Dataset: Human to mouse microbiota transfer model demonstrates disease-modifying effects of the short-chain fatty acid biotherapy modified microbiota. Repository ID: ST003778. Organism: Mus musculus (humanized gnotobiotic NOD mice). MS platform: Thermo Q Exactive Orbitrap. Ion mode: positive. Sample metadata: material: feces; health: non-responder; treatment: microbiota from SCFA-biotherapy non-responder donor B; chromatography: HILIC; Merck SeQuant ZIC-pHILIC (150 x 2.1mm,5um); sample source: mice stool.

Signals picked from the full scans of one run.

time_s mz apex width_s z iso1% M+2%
928 314.6564 1.3e6 14 - - -
928 104.0830 1.0e6 7 - - -
929 118.0793 3.9e6 5 - - -
929 345.1650 3.5e6 15 - - -
929 329.1936 2.2e6 23 - - -
929 319.1254 2.0e6 18 - - -
929 291.1192 1.6e6 19 - - -
929 415.1461 1.4e6 19 - - -
929 212.6236 1.0e6 10 - - -
930 262.1038 5.2e6 16 - - -
930 129.0549 3.9e6 24 - - -
930 148.0972 2.7e6 15 - - -
930 572.3118 2.0e6 25 - - -
930 302.0992 1.2e6 17 - - -
930 248.0590 1.0e6 18 - - -
931 276.1668 4.8e6 16 - - -
931 495.2881 2.4e6 69 - - -
931 163.0605 1.3e6 41 - - -
931 295.1654 1.2e6 11 - - -
931 438.1726 1.1e6 22 - - -
931 263.1242 1.1e6 12 - - -
931 162.0877 1.1e6 15 - - -
932 212.1217 4.5e6 12 - - -
932 280.1396 3.9e6 19 - - -
932 310.1766 2.3e6 29 - - -
932 362.1443 1.5e6 13 - - -
932 302.1354 1.3e6 12 - - -
932 421.1930 1.1e6 16 - - -
932 458.2270 1.0e6 32 - - -
933 277.1397 1.3e6 18 - - -
933 258.1089 1.1e6 33 - - -
933 146.0932 1.0e6 5 - - -
934 332.1571 5.0e6 15 1 15 -
934 175.1082 1.4e6 15 - - -
934 274.0923 1.3e6 18 - - -
934 186.0748 1.2e6 30 - - -
935 321.1277 4.1e6 15 - - -
935 110.0602 2.0e6 24 - - -
935 234.0977 1.9e6 15 - - -
935 469.2037 1.8e6 28 - - -
935 254.0696 1.3e6 25 - - -
935 191.0669 1.2e6 19 - - -
936 285.1445 2.0e6 12 - - -
936 111.0442 1.8e6 20 - - -
936 446.1927 1.2e6 38 - - -
936 352.1814 1.0e6 26 - - -
936 380.1823 9.9e5 10 - - -
936 248.1608 2.3e6 16 - - -
936 338.1644 1.7e6 13 - - -
936 283.1410 1.4e6 12 - - -
936 318.1670 1.1e6 12 - - -
936 492.1940 9.9e5 16 - - -
937 219.0273 2.4e6 13 - - -
937 420.1629 1.9e6 19 - - -
937 406.2195 1.6e6 14 - - -
938 319.1491 2.8e6 15 - - -
938 281.1228 1.5e6 14 - - -
938 332.1934 1.3e6 18 - - -
938 418.2305 1.3e6 26 - - -
939 238.0928 5.0e6 19 - - -
939 435.1928 5.0e6 26 - - -
939 297.0968 3.7e6 16 - - -
939 287.1361 2.5e6 20 - - -
939 436.1853 2.2e6 27 - - -
939 382.1719 2.0e6 23 - - -
939 452.2151 1.6e6 16 - - -
939 327.1549 1.5e6 27 - - -
939 572.8138 1.5e6 24 - - -
939 333.1776 1.4e6 27 - - -
939 417.1897 1.1e6 8 - - -
940 220.0822 2.5e6 18 - - -
940 316.1871 1.5e6 16 - - -
940 375.1171 1.2e6 17 - - -
940 188.1036 1.1e6 13 - - -
940 528.2316 1.0e6 14 - - -
940 241.1187 1.0e6 14 - - -
941 445.1937 3.4e6 41 - - -
941 185.0773 1.5e6 40 - - -
941 375.2004 1.4e6 12 - - -
941 340.1879 1.4e6 32 - - -
941 272.1603 1.1e6 15 - - -
941 343.1869 1.0e6 13 - - -
942 150.0766 1.5e6 14 - - -
943 264.6193 3.8e6 18 2 33 -
943 246.1090 1.7e6 16 - - -
943 288.1201 1.2e6 15 - - -
944 231.0982 2.1e6 15 - - -
944 278.0877 2.0e6 17 - - -
944 408.1659 1.8e6 20 - - -
944 310.1503 1.5e6 29 - - -
944 206.1030 1.4e6 23 - - -
944 205.0825 1.4e6 28 - - -
945 195.0295 2.3e6 15 - - -
946 134.0815 5.1e6 15 - - -
946 360.1767 3.8e6 18 1 21 -
946 342.1666 3.5e6 17 - - -
946 290.0876 2.3e6 17 - - -
946 254.1240 1.3e6 21 - - -
946 235.1375 1.3e6 23 - - -
947 398.1330 2.7e6 17 - - -
